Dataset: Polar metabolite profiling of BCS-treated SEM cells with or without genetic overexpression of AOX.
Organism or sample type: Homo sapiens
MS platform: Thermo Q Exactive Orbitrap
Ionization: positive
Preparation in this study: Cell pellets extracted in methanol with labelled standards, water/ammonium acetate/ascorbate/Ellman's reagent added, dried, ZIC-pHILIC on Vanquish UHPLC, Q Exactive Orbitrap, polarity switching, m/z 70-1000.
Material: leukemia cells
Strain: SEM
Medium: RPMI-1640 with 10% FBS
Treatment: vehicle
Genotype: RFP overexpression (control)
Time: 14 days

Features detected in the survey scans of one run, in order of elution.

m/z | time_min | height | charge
269.211 | 18.37 | 3.5e4 | -
480.855 | 18.40 | 1.5e5 | -
546.802 | 18.40 | 1.5e5 | -
630.779 | 18.40 | 1.3e5 | -
652.763 | 18.40 | 1.3e5 | -
608.801 | 18.40 | 1.0e5 | -
120.055 | 18.40 | 9.7e4 | -
736.744 | 18.40 | 9.2e4 | -
152.128 | 18.40 | 8.7e4 | -
167.106 | 18.40 | 7.1e4 | -
136.950 | 18.40 | 5.5e4 | -
133.086 | 18.40 | 4.3e4 | -
261.242 | 18.40 | 4.3e4 | -
838.756 | 18.40 | 3.7e4 | -
90.055 | 18.40 | 3.7e4 | -
842.704 | 18.40 | 3.5e4 | -
462.819 | 18.42 | 5.7e5 | -
334.873 | 18.42 | 4.5e5 | -
568.781 | 18.42 | 3.4e5 | -
502.812 | 18.42 | 3.2e5 | -
418.855 | 18.42 | 2.7e5 | -
440.836 | 18.42 | 2.2e5 | -
331.001 | 18.42 | 1.7e5 | -
502.837 | 18.42 | 1.6e5 | -
524.819 | 18.42 | 1.4e5 | -
608.775 | 18.42 | 1.4e5 | -
330.875 | 18.42 | 1.4e5 | -
674.741 | 18.42 | 1.1e5 | -
396.872 | 18.42 | 1.1e5 | -
542.857 | 18.42 | 1.0e5 | -
436.839 | 18.42 | 1.0e5 | -
586.819 | 18.42 | 9.9e4 | -
714.761 | 18.42 | 9.2e4 | -
692.778 | 18.42 | 8.2e4 | -
398.844 | 18.42 | 6.1e4 | -
714.733 | 18.42 | 5.9e4 | -
820.727 | 18.42 | 5.8e4 | -
922.744 | 18.42 | 4.1e4 | -
71.085 | 18.42 | 3.8e4 | -
227.200 | 18.42 | 3.8e4 | -
205.191 | 18.42 | 3.7e4 | -
224.912 | 18.45 | 3.7e5 | -
312.891 | 18.45 | 2.0e5 | -
186.918 | 18.45 | 1.5e5 | -
268.902 | 18.45 | 1.2e5 | -
327.077 | 18.45 | 5.9e4 | -
235.154 | 18.45 | 4.9e4 | -
182.165 | 18.45 | 4.6e4 | -
235.169 | 18.45 | 3.7e4 | -
478.792 | 18.48 | 3.1e5 | -
129.138 | 18.48 | 2.3e5 | -
146.980 | 18.48 | 1.7e5 | -
518.785 | 18.48 | 1.5e5 | -
584.755 | 18.48 | 1.5e5 | -
456.811 | 18.48 | 1.3e5 | -
228.909 | 18.48 | 1.0e5 | -
160.181 | 18.48 | 9.0e4 | -
690.715 | 18.48 | 9.0e4 | -
624.745 | 18.48 | 8.4e4 | -
668.738 | 18.48 | 8.3e4 | -
646.754 | 18.48 | 7.6e4 | -
252.997 | 18.48 | 7.5e4 | -
540.794 | 18.48 | 6.8e4 | -
414.818 | 18.48 | 6.1e4 | -
624.771 | 18.48 | 6.1e4 | -
518.810 | 18.48 | 6.0e4 | -
562.773 | 18.48 | 5.8e4 | -
228.232 | 18.48 | 5.4e4 | -
147.168 | 18.48 | 5.3e4 | -
196.938 | 18.48 | 4.1e4 | -
219.174 | 18.48 | 3.9e4 | -
159.113 | 18.48 | 3.8e4 | -
188.128 | 18.48 | 3.7e4 | -
137.096 | 18.48 | 3.6e4 | -
252.188 | 18.48 | 3.5e4 | -
372.828 | 18.50 | 4.6e5 | -
412.820 | 18.50 | 3.5e5 | -
268.863 | 18.50 | 2.3e5 | -
350.846 | 18.50 | 2.0e5 | -
434.828 | 18.50 | 1.2e5 | -
600.731 | 18.50 | 1.2e5 | -
308.855 | 18.50 | 1.2e5 | -
534.760 | 18.50 | 9.6e4 | -
496.830 | 18.50 | 9.2e4 | -
374.825 | 18.50 | 6.5e4 | -
139.112 | 18.50 | 6.2e4 | -
706.690 | 18.50 | 5.8e4 | -
558.827 | 18.50 | 5.0e4 | -
346.849 | 18.50 | 4.5e4 | -
662.730 | 18.50 | 4.3e4 | -
640.746 | 18.50 | 3.9e4 | -
88.076 | 18.53 | 5.3e5 | -
494.767 | 18.53 | 2.2e5 | -
428.794 | 18.53 | 2.2e5 | -
240.886 | 18.53 | 8.0e4 | -
472.784 | 18.53 | 7.9e4 | -
213.160 | 18.53 | 7.6e4 | -
244.883 | 18.53 | 7.2e4 | -
160.893 | 18.53 | 6.9e4 | -
328.865 | 18.53 | 6.8e4 | -
280.161 | 18.53 | 6.6e4 | -
512.803 | 18.53 | 5.6e4 | -
174.204 | 18.53 | 5.3e4 | -
550.735 | 18.53 | 5.2e4 | -
556.764 | 18.53 | 4.6e4 | -
534.785 | 18.53 | 4.3e4 | -
87.044 | 18.53 | 3.6e4 | -
322.831 | 18.55 | 5.5e5 | -
388.802 | 18.55 | 3.0e5 | -
510.741 | 18.55 | 1.6e5 | -
228.195 | 18.55 | 1.6e5 | -
366.820 | 18.55 | 1.4e5 | -
202.892 | 18.55 | 1.3e5 | -
80.954 | 18.55 | 1.3e5 | -
324.829 | 18.55 | 1.2e5 | -
450.803 | 18.55 | 8.7e4 | -
616.700 | 18.55 | 7.3e4 | -
390.800 | 18.55 | 6.0e4 | -
632.675 | 18.55 | 5.8e4 | -
156.945 | 18.55 | 5.7e4 | -
610.692 | 18.55 | 4.6e4 | -
550.760 | 18.55 | 4.6e4 | -
446.767 | 18.55 | 4.6e4 | -
428.819 | 18.55 | 4.3e4 | -
221.138 | 18.55 | 3.9e4 | -
734.694 | 18.55 | 3.6e4 | -
634.737 | 18.55 | 3.5e4 | -
404.776 | 18.58 | 2.1e5 | -
444.769 | 18.58 | 1.3e5 | -
526.715 | 18.58 | 1.3e5 | -
344.838 | 18.58 | 8.1e4 | -
466.776 | 18.58 | 7.8e4 | -
488.759 | 18.58 | 6.8e4 | -
406.773 | 18.58 | 6.6e4 | -
566.705 | 18.58 | 5.0e4 | -
260.857 | 18.60 | 1.8e5 | -
460.743 | 18.60 | 1.1e5 | -
542.690 | 18.60 | 9.3e4 | -
536.165 | 18.60 | 9.0e4 | -
218.110 | 18.60 | 7.6e4 | -
504.734 | 18.60 | 7.2e4 | -
160.908 | 18.60 | 6.5e4 | -
444.794 | 18.60 | 6.2e4 | -
164.897 | 18.60 | 5.8e4 | -
528.778 | 18.60 | 5.7e4 | -
604.688 | 18.60 | 5.5e4 | -
590.776 | 18.60 | 4.9e4 | -
648.650 | 18.60 | 4.7e4 | -
176.867 | 18.60 | 4.6e4 | -
666.687 | 18.60 | 4.5e4 | -
262.855 | 18.60 | 4.2e4 | -
566.731 | 18.60 | 4.2e4 | -
462.741 | 18.60 | 4.1e4 | -
606.751 | 18.60 | 4.0e4 | -
294.226 | 18.60 | 3.7e4 | -
243.980 | 18.60 | 3.6e4 | -
112.112 | 18.60 | 3.5e4 | -
338.804 | 18.63 | 3.7e5 | -
382.794 | 18.63 | 1.9e5 | -
340.802 | 18.63 | 1.2e5 | -
360.812 | 18.63 | 1.1e5 | -
476.716 | 18.63 | 8.0e4 | -
482.751 | 18.63 | 7.7e4 | -
239.128 | 18.63 | 7.0e4 | -
544.752 | 18.63 | 6.9e4 | -
98.984 | 18.63 | 6.5e4 | -
422.748 | 18.63 | 5.5e4 | -
384.792 | 18.63 | 5.4e4 | -
684.195 | 18.63 | 5.0e4 | -
544.688 | 18.63 | 4.1e4 | -
628.730 | 18.63 | 4.1e4 | -
546.751 | 18.63 | 3.8e4 | -
766.638 | 18.63 | 3.8e4 | -
728.685 | 18.63 | 3.6e4 | -
420.750 | 18.66 | 1.6e5 | -
218.866 | 18.66 | 1.4e5 | -
237.169 | 18.66 | 8.2e4 | -
582.706 | 18.66 | 6.3e4 | -
644.704 | 18.66 | 6.0e4 | -
211.096 | 18.66 | 5.8e4 | -
314.146 | 18.66 | 4.5e4 | -
744.660 | 18.66 | 4.1e4 | -
200.128 | 18.66 | 3.9e4 | -
522.706 | 18.66 | 3.6e4 | -
354.778 | 18.68 | 2.7e5 | -
232.841 | 18.68 | 2.5e5 | -
180.871 | 18.68 | 1.2e5 | -
520.708 | 18.68 | 6.3e4 | -
176.883 | 18.68 | 5.4e4 | -
620.659 | 18.68 | 4.7e4 | -
611.179 | 18.68 | 4.6e4 | -
238.891 | 18.68 | 3.6e4 | -
96.928 | 18.71 | 5.2e5 | -
276.831 | 18.71 | 2.3e5 | -
398.768 | 18.71 | 1.6e5 | -
436.724 | 18.71 | 1.3e5 | -
173.081 | 18.71 | 1.3e5 | -
376.786 | 18.71 | 1.2e5 | -
356.777 | 18.71 | 1.0e5 | -
414.742 | 18.71 | 9.6e4 | -
138.919 | 18.71 | 9.5e4 | -
558.660 | 18.71 | 7.5e4 | -
498.725 | 18.71 | 6.6e4 | -
172.919 | 18.71 | 6.6e4 | -
574.634 | 18.71 | 6.0e4 | -
438.722 | 18.71 | 4.9e4 | -
562.721 | 18.71 | 3.6e4 | -
560.658 | 18.71 | 3.6e4 | -
114.066 | 18.71 | 3.5e4 | -
314.787 | 18.73 | 4.4e5 | -
316.784 | 18.73 | 1.6e5 | -
460.769 | 18.73 | 9.7e4 | -
100.112 | 18.73 | 8.1e4 | -
234.839 | 18.73 | 7.9e4 | -
560.723 | 18.73 | 7.7e4 | -
660.679 | 18.73 | 7.7e4 | -
278.829 | 18.73 | 6.7e4 | -
598.680 | 18.73 | 6.4e4 | -
476.742 | 18.73 | 6.3e4 | -
400.766 | 18.73 | 6.2e4 | -
429.238 | 18.73 | 4.7e4 | -
254.865 | 18.73 | 4.3e4 | -
760.629 | 18.73 | 4.2e4 | -
462.767 | 18.73 | 4.2e4 | -
700.630 | 18.73 | 3.8e4 | -
194.877 | 18.73 | 3.7e4 | -
338.830 | 18.73 | 3.7e4 | -
662.677 | 18.73 | 3.6e4 | -
372.750 | 18.76 | 6.2e4 | -
576.697 | 18.76 | 4.6e4 | -
682.657 | 18.76 | 4.5e4 | -
378.784 | 18.76 | 4.5e4 | -
638.696 | 18.76 | 4.4e4 | -
416.740 | 18.76 | 4.3e4 | -
538.680 | 18.76 | 3.6e4 | -
250.050 | 18.78 | 1.4e5 | -
163.075 | 18.78 | 1.4e5 | -
370.752 | 18.78 | 1.3e5 | -
622.721 | 18.78 | 6.1e4 | -
492.690 | 18.78 | 5.2e4 | -
536.682 | 18.78 | 5.1e4 | -
698.631 | 18.78 | 4.8e4 | -
514.699 | 18.78 | 3.8e4 | -
676.648 | 18.78 | 3.6e4 | -
190.050 | 18.81 | 6.2e4 | -
452.698 | 18.81 | 5.2e4 | -
181.122 | 18.81 | 4.8e4 | -
798.588 | 18.81 | 4.2e4 | -
578.695 | 18.81 | 3.7e4 | -
169.086 | 18.84 | 5.6e4 | -
782.613 | 18.84 | 4.1e4 | -
600.679 | 18.84 | 3.7e4 | -
266.865 | 18.97 | 4.7e5 | -
184.920 | 18.97 | 3.3e5 | -
306.857 | 18.97 | 2.7e5 | -
146.925 | 18.97 | 2.0e5 | -
388.802 | 18.97 | 1.0e5 | -
510.741 | 18.97 | 6.6e4 | -
268.863 | 18.97 | 4.9e4 | -
324.829 | 18.97 | 3.8e4 | -
119.089 | 19.02 | 7.5e4 | -
234.869 | 19.12 | 4.1e4 | -
241.059 | 19.15 | 3.7e4 | -
284.867 | 19.15 | 3.6e4 | -
202.918 | 19.18 | 3.6e4 | -
312.899 | 19.20 | 5.1e4 | -
287.221 | 19.20 | 4.8e4 | -
139.075 | 19.20 | 4.8e4 | -
250.891 | 19.25 | 2.1e5 | -
290.884 | 19.25 | 1.3e5 | -
356.855 | 19.25 | 6.8e4 | -
218.896 | 19.25 | 5.6e4 | -
396.846 | 19.25 | 4.2e4 | -
234.917 | 19.28 | 2.5e5 | -
274.910 | 19.28 | 1.7e5 | -
168.946 | 19.28 | 1.1e5 | -
340.880 | 19.28 | 8.8e4 | -
140.971 | 19.28 | 7.3e4 | -
239.148 | 19.31 | 1.3e5 | -
211.169 | 19.31 | 3.6e4 | -
138.055 | 19.33 | 4.1e4 | -
218.948 | 19.41 | 5.5e4 | -
362.897 | 19.41 | 5.1e4 | -
378.872 | 19.46 | 5.0e4 | -
390.876 | 19.46 | 4.7e4 | -
177.112 | 19.46 | 4.0e4 | -
142.122 | 19.46 | 3.6e4 | -
186.944 | 19.49 | 5.2e4 | -
233.174 | 19.49 | 5.1e4 | -
177.148 | 19.49 | 3.6e4 | -
309.226 | 19.51 | 9.0e4 | -
168.123 | 19.51 | 7.6e4 | -
141.051 | 19.51 | 3.9e4 | -
172.133 | 19.54 | 1.2e5 | -
136.950 | 19.54 | 4.9e4 | -
148.097 | 19.54 | 3.7e4 | -
239.139 | 19.57 | 2.2e5 | -
250.988 | 19.57 | 5.9e4 | -
120.023 | 19.59 | 5.4e4 | -
241.154 | 19.59 | 5.1e4 | -
378.899 | 19.62 | 3.6e4 | -
164.067 | 19.64 | 1.2e5 | -
74.060 | 19.64 | 9.1e4 | -
180.044 | 19.67 | 7.1e4 | -
154.044 | 19.72 | 1.0e5 | -
422.863 | 19.72 | 3.5e4 | -
304.247 | 19.75 | 7.5e4 | -
222.112 | 19.75 | 4.2e4 | -
96.957 | 19.75 | 4.0e4 | -
123.040 | 19.77 | 1.7e5 | -
234.133 | 19.77 | 1.6e5 | -
193.143 | 19.77 | 1.3e5 | -
197.017 | 19.77 | 1.2e5 | -
139.018 | 19.77 | 1.2e5 | -
399.248 | 19.77 | 1.2e5 | 1
169.122 | 19.77 | 5.7e4 | -
155.990 | 19.77 | 3.8e4 | -
196.126 | 19.77 | 3.7e4 | -
179.990 | 19.77 | 3.6e4 | -
244.190 | 19.80 | 9.1e4 | -
185.117 | 19.80 | 5.2e4 | -
194.085 | 19.80 | 4.3e4 | -
162.076 | 19.80 | 3.7e4 | -
102.013 | 19.80 | 3.6e4 | -
221.017 | 19.83 | 4.7e4 | -
311.944 | 19.83 | 4.4e4 | -
160.133 | 19.83 | 3.5e4 | -
161.050 | 19.85 | 1.2e5 | -
104.070 | 19.85 | 1.0e5 | -
234.077 | 19.85 | 7.3e4 | -
141.091 | 19.85 | 6.1e4 | -
293.195 | 19.85 | 4.8e4 | -
296.925 | 19.88 | 1.3e5 | -
184.181 | 19.88 | 8.2e4 | -
119.039 | 19.88 | 7.6e4 | -
190.107 | 19.88 | 4.7e4 | -
139.050 | 19.88 | 4.4e4 | -
257.967 | 19.88 | 3.9e4 | -
374.901 | 19.91 | 1.7e5 | -
233.967 | 19.91 | 6.1e4 | -
143.107 | 19.91 | 4.4e4 | -
172.116 | 19.91 | 3.7e4 | -
226.180 | 19.93 | 1.3e5 | -
143.039 | 19.96 | 2.2e5 | -
97.991 | 19.96 | 1.0e5 | -
202.922 | 19.96 | 8.3e4 | -
297.959 | 19.96 | 8.2e4 | -
274.994 | 19.96 | 6.9e4 | -
214.091 | 19.96 | 6.9e4 | -
273.960 | 19.96 | 6.3e4 | -
172.097 | 19.96 | 4.7e4 | -
315.969 | 19.96 | 4.3e4 | -
256.983 | 19.96 | 3.9e4 | -
174.001 | 19.96 | 3.6e4 | -
351.936 | 19.98 | 9.6e4 | -
198.001 | 19.98 | 8.9e4 | -
438.839 | 19.98 | 5.4e4 | -
452.879 | 19.98 | 4.1e4 | -
162.929 | 19.98 | 3.8e4 | -
